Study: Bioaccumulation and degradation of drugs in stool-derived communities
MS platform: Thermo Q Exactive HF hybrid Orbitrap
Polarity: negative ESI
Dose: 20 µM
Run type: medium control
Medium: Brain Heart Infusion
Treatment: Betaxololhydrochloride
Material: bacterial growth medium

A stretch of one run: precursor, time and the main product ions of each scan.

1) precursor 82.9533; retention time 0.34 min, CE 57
m/e:
66.958,82.953
RelativeIntensity:
13,100

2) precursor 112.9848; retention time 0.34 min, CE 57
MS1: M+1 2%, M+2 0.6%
m/e:
68.995,112.985
RelativeIntensity:
100,4

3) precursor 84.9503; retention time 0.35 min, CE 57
m/e:
51.218,68.955,77.880,84.950
RelativeIntensity:
1,14,1,100

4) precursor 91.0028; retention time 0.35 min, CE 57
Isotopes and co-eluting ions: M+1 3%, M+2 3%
m/e:
59.844
RelativeIntensity:
100

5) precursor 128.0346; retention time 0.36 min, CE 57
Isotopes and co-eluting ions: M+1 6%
m/e:
53.543,74.383,82.776,87.578,104.948,128.034
RelativeIntensity:
9,11,10,9,11,100

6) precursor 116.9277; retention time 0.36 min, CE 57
m/e:
62.951,73.029,99.925,116.928
RelativeIntensity:
3,3,69,100

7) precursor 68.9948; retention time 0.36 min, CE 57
m/e:
54.653,68.995
RelativeIntensity:
6,100

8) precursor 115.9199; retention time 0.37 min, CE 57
m/e:
75.887,99.925,115.920
RelativeIntensity:
7,89,100

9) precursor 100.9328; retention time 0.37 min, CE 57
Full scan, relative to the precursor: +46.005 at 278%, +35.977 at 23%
m/e:
62.323,100.933
RelativeIntensity:
57,100

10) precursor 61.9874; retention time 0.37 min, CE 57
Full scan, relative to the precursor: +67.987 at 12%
m/e:
61.987
RelativeIntensity:
100

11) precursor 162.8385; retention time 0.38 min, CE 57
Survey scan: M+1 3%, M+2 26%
m/e:
60.908,92.995,118.992,142.993,147.840,162.839
RelativeIntensity:
9,22,17,11,9,100

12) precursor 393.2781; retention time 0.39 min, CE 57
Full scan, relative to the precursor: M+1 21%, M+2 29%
m/e:
52.826,60.935,66.351,117.391,203.246,241.274
RelativeIntensity:
86,93,94,97,100,99

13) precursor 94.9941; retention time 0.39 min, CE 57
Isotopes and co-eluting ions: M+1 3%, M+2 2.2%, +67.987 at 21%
m/e:
63.576,75.276,80.500,94.994
RelativeIntensity:
17,15,15,100

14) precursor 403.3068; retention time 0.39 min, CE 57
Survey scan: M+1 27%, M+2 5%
m/e:
56.292,63.779,106.192,130.866,302.565
RelativeIntensity:
58,61,66,62,100

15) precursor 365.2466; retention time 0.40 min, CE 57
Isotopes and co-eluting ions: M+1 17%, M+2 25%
m/e:
70.983,85.405,92.706,152.152,245.451,303.274
RelativeIntensity:
90,91,100,94,100,98

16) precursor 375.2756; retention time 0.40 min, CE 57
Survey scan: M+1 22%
m/e:
61.723,80.196,84.497,154.014,336.334
RelativeIntensity:
90,86,90,100,98

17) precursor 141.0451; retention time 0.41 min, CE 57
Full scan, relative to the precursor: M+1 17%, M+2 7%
m/e:
65.013,76.918,97.013,141.045
RelativeIntensity:
5,4,4,100

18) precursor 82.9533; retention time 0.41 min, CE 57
m/e:
66.958,82.953
RelativeIntensity:
13,100

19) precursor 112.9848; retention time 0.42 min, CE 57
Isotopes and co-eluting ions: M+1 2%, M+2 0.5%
m/e:
68.995,112.985
RelativeIntensity:
100,4

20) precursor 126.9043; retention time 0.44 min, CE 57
m/e:
190.962,205.520,237.215,295.147,303.333,736.280,1016.070,1135.653
RelativeIntensity:
81,80,86,84,75,75,100,94

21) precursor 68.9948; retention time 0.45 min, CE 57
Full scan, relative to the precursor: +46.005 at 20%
m/e:
67.516,68.995
RelativeIntensity:
8,100

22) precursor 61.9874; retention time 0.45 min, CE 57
m/e:
61.987
RelativeIntensity:
100

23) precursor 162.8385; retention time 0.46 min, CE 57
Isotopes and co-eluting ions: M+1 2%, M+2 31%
m/e:
92.995,162.839
RelativeIntensity:
3,100

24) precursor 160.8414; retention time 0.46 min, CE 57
m/e:
53.530,79.957,112.682,116.927,141.255,150.770,160.841
RelativeIntensity:
2,3,2,2,2,2,100

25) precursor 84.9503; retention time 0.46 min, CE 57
m/e:
52.960,54.060,68.955,84.950
RelativeIntensity:
1,1,12,100

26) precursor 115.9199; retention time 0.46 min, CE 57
m/e:
75.818,79.665,99.925,115.920
RelativeIntensity:
5,5,67,100

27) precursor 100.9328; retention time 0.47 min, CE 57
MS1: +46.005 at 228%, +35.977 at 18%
m/e:
54.940,100.933
RelativeIntensity:
49,100

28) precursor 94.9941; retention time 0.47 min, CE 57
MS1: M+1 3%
m/e:
72.897,79.072,94.994
RelativeIntensity:
8,8,100

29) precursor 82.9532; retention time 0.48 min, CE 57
m/e:
66.958,82.953
RelativeIntensity:
13,100

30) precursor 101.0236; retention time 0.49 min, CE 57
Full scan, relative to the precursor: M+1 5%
m/e:
57.033,101.024
RelativeIntensity:
36,100

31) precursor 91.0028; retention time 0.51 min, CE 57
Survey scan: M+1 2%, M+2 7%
m/e:
53.885,84.867
RelativeIntensity:
100,98

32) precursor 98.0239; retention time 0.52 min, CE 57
m/e:
54.164,88.269,98.024
RelativeIntensity:
21,21,100

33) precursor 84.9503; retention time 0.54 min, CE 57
m/e:
52.960,68.955,84.950
RelativeIntensity:
1,13,100

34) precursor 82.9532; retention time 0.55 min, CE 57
m/e:
66.958,82.953
RelativeIntensity:
13,100

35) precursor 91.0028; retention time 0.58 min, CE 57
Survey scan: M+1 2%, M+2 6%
m/e:
60.785,73.179
RelativeIntensity:
100,77

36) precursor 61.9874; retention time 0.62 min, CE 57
m/e:
58.040,61.987
RelativeIntensity:
1,100

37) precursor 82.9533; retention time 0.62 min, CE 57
m/e:
66.958,82.953
RelativeIntensity:
12,100

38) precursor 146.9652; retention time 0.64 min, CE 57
m/e:
61.987,87.925,102.948,123.946
RelativeIntensity:
100,16,22,8

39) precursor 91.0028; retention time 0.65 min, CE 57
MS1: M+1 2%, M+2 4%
m/e:
51.462,56.562,63.973
RelativeIntensity:
99,93,100

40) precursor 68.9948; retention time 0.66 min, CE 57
m/e:
60.178,63.724,68.995
RelativeIntensity:
5,5,100

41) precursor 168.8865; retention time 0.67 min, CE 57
m/e:
61.987,122.893
RelativeIntensity:
19,100

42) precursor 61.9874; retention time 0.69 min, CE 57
m/e:
61.987
RelativeIntensity:
100

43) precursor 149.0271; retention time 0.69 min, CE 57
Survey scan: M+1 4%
m/e:
59.539,61.246,68.130,78.703,79.298,86.875,117.333,146.314
RelativeIntensity:
92,89,85,81,88,100,89,89

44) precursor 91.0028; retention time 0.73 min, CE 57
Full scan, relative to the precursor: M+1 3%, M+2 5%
m/e:
54.139,56.432,65.908,80.084
RelativeIntensity:
100,93,96,99

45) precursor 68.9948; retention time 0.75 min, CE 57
m/e:
50.404,53.977,68.995
RelativeIntensity:
3,3,100

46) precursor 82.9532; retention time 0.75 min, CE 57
m/e:
66.958,82.953
RelativeIntensity:
12,100

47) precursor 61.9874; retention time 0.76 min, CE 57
m/e:
61.987
RelativeIntensity:
100

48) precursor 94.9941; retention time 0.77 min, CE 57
m/e:
67.029,69.985,87.894,94.994
RelativeIntensity:
10,9,9,100

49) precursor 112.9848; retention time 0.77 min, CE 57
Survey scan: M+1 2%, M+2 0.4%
m/e:
68.995,112.985
RelativeIntensity:
100,3

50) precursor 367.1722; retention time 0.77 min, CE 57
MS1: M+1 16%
m/e:
61.794,75.816,96.132,99.252,182.627,183.082,197.105
RelativeIntensity:
22,24,22,22,24,100,23

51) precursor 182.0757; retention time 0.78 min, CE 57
m/e:
108.045,122.165,138.055,138.085,182.076
RelativeIntensity:
15,8,23,86,100

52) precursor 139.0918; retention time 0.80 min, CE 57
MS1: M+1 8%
m/e:
63.231,76.862,81.348,99.129,105.949,139.092
RelativeIntensity:
13,15,15,12,12,100

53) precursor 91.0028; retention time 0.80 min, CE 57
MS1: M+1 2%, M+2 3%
m/e:
50.820,53.075,57.560,64.796,83.178,87.180
RelativeIntensity:
78,95,96,81,83,100

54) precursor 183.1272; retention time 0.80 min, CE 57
m/e:
139.092
RelativeIntensity:
100

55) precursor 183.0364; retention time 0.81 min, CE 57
m/e:
139.092
RelativeIntensity:
100

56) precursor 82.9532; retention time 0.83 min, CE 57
m/e:
66.958,82.953
RelativeIntensity:
13,100

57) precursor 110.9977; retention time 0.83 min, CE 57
m/e:
61.937,83.731,92.730
RelativeIntensity:
92,100,94

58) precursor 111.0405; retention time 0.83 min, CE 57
m/e:
67.029,68.013,111.043
RelativeIntensity:
24,39,100

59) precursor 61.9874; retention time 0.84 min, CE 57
m/e:
53.930,61.987
RelativeIntensity:
1,100

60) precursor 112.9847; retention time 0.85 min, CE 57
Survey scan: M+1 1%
m/e:
68.995,112.985
RelativeIntensity:
100,4

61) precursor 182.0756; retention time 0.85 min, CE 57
m/e:
56.927,108.045,120.044,138.055,138.086,167.003,182.076
RelativeIntensity:
6,47,8,100,25,15,34

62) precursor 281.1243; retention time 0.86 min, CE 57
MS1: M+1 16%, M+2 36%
m/e:
83.866,83.924,86.145,100.532,123.378,128.627,170.511
RelativeIntensity:
86,83,88,89,90,89,100

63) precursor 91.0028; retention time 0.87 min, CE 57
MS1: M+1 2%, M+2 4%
m/e:
56.232,72.350,84.535
RelativeIntensity:
98,91,100

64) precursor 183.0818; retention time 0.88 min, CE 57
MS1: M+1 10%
m/e:
89.237,139.092,183.082
RelativeIntensity:
3,84,100

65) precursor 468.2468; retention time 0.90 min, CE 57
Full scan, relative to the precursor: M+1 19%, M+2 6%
m/e:
54.229,56.207,78.823,94.325,146.217,158.417,188.450,191.894
RelativeIntensity:
83,100,75,87,82,71,95,86

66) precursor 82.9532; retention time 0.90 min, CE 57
m/e:
54.018,66.958,82.953
RelativeIntensity:
1,11,100

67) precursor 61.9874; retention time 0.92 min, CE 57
m/e:
56.699,61.987
RelativeIntensity:
1,100

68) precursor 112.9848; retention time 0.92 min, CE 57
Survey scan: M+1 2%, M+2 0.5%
m/e:
68.995,112.985
RelativeIntensity:
100,3

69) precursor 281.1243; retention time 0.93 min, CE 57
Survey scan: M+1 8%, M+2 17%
m/e:
61.987,168.909,217.151,236.872
RelativeIntensity:
100,33,25,29

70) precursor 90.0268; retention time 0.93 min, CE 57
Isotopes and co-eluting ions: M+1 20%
m/e:
54.780,62.662,64.086,86.352,90.027
RelativeIntensity:
2,3,2,2,100

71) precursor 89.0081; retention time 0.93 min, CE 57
m/e:
53.881,62.660,71.013,71.302,87.008
RelativeIntensity:
49,50,100,51,88

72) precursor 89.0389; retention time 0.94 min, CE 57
m/e:
64.863,71.013,80.386,87.008
RelativeIntensity:
46,96,54,100

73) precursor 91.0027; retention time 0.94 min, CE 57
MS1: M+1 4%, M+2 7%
m/e:
57.068,63.015,75.085
RelativeIntensity:
100,96,95

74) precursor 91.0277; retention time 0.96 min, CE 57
m/e:
52.958,55.615,73.209,91.028
RelativeIntensity:
5,5,5,100
